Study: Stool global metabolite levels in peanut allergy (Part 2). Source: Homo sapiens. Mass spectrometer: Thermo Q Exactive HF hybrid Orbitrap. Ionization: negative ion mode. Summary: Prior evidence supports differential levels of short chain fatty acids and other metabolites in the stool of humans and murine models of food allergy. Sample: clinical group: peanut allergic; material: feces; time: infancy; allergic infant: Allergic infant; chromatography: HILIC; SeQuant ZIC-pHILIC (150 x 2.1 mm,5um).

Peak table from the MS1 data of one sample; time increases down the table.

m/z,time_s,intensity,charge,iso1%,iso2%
148.0763,492,9.4e4,-,-,-
177.5689,492,8.9e4,-,-,-
181.0501,492,7.4e4,-,-,-
293.0989,492,6.9e4,-,-,-
343.0963,492,6.7e4,-,-,-
311.0547,492,6.4e4,-,-,-
94.0289,492,5.2e4,-,-,-
113.0235,492,5.1e4,-,-,-
74.0238,492,4.7e4,-,-,-
170.0450,492,4.6e4,-,-,-
376.1180,492,4.3e4,-,-,-
256.0938,494,3.5e5,-,-,-
150.0388,494,3.2e5,-,-,-
284.0887,494,2.2e5,-,-,-
126.9041,494,2.0e5,-,-,-
186.5637,494,1.7e5,2,37,-
374.1352,494,1.5e5,-,-,-
148.0101,494,1.5e5,-,-,-
356.1462,494,1.4e5,-,-,-
225.0641,494,1.3e5,-,-,-
297.1202,494,1.2e5,-,-,-
398.1566,494,1.1e5,-,-,-
367.1352,494,8.5e4,-,-,-
200.0308,494,7.9e4,-,-,-
266.0780,494,6.7e4,-,-,-
218.0666,494,6.6e4,-,-,-
131.0341,494,6.2e4,-,-,-
504.2315,494,6.1e4,-,-,-
155.0342,494,4.9e4,-,-,-
85.0282,494,4.7e4,-,-,-
340.1340,494,4.2e4,-,-,-
148.0751,495,1.4e5,-,-,-
94.0285,495,5.4e4,-,-,-
143.0342,495,4.6e4,-,-,-
143.1183,495,4.2e4,-,-,-
102.0551,497,3.0e5,-,-,-
263.0342,497,2.5e5,-,-,-
216.0873,497,1.3e5,-,-,-
121.0447,497,1.2e5,-,-,-
137.0066,497,1.0e5,-,-,-
205.0348,497,9.6e4,-,-,-
148.0114,497,7.4e4,-,-,-
76.9689,497,6.7e4,-,-,-
130.0503,497,5.9e4,-,-,-
131.0706,497,5.3e4,-,-,-
145.0613,499,2.4e5,-,-,-
170.0566,499,2.3e5,-,-,-
286.1043,499,1.4e5,-,-,-
139.0507,499,8.8e4,-,-,-
116.0707,499,8.1e4,-,-,-
401.1308,499,6.4e4,-,-,-
255.1039,499,5.6e4,-,-,-
101.0289,499,5.3e4,-,-,-
259.0722,499,4.8e4,-,-,-
135.0444,499,4.7e4,-,-,-
259.0934,499,4.3e4,-,-,-
138.0319,499,4.3e4,-,-,-
149.0465,500,2.4e5,-,-,-
193.0347,500,1.7e5,-,-,-
353.1100,500,8.6e4,-,-,-
260.1253,500,7.1e4,-,-,-
352.0707,500,5.9e4,-,-,-
562.2254,500,5.6e4,-,-,-
129.0549,500,4.9e4,-,-,-
491.1995,500,4.7e4,-,-,-
481.1310,501,1.7e5,1,20,-
89.0383,501,1.4e5,-,-,-
203.1342,501,8.7e4,-,-,-
92.0205,501,5.3e4,-,-,-
167.0345,501,5.1e4,-,-,-
94.9961,501,4.6e4,-,-,-
205.0355,501,4.2e4,-,-,-
239.0590,503,2.4e5,-,-,-
196.0723,503,1.6e5,-,-,-
389.1566,503,1.2e5,-,-,-
286.1224,503,6.9e4,-,-,-
172.0611,503,6.3e4,-,-,-
99.0440,503,5.9e4,-,-,-
293.1140,503,5.2e4,-,-,-
362.1205,503,4.5e4,-,-,-
486.1460,503,4.4e4,-,-,-
418.1735,503,4.3e4,-,-,-
217.1075,504,2.1e5,1,16,43
115.0755,504,1.2e5,-,-,-
199.0972,504,1.0e5,-,-,-
259.1297,504,5.4e4,-,-,-
74.9925,504,5.3e4,-,-,-
382.1726,504,5.2e4,-,-,-
185.0219,504,4.9e4,-,-,-
275.0885,504,4.9e4,-,-,-
93.0178,504,4.8e4,-,-,-
495.1828,504,4.4e4,-,-,-
278.0629,506,2.9e5,-,-,-
262.6041,506,2.9e5,2,24,-
235.0722,506,2.4e5,-,-,-
228.0874,506,2.1e5,-,-,-
430.1581,506,1.5e5,-,-,-
526.2150,506,1.5e5,1,34,-
90.0267,506,1.3e5,-,-,-
89.0080,506,1.3e5,-,-,-
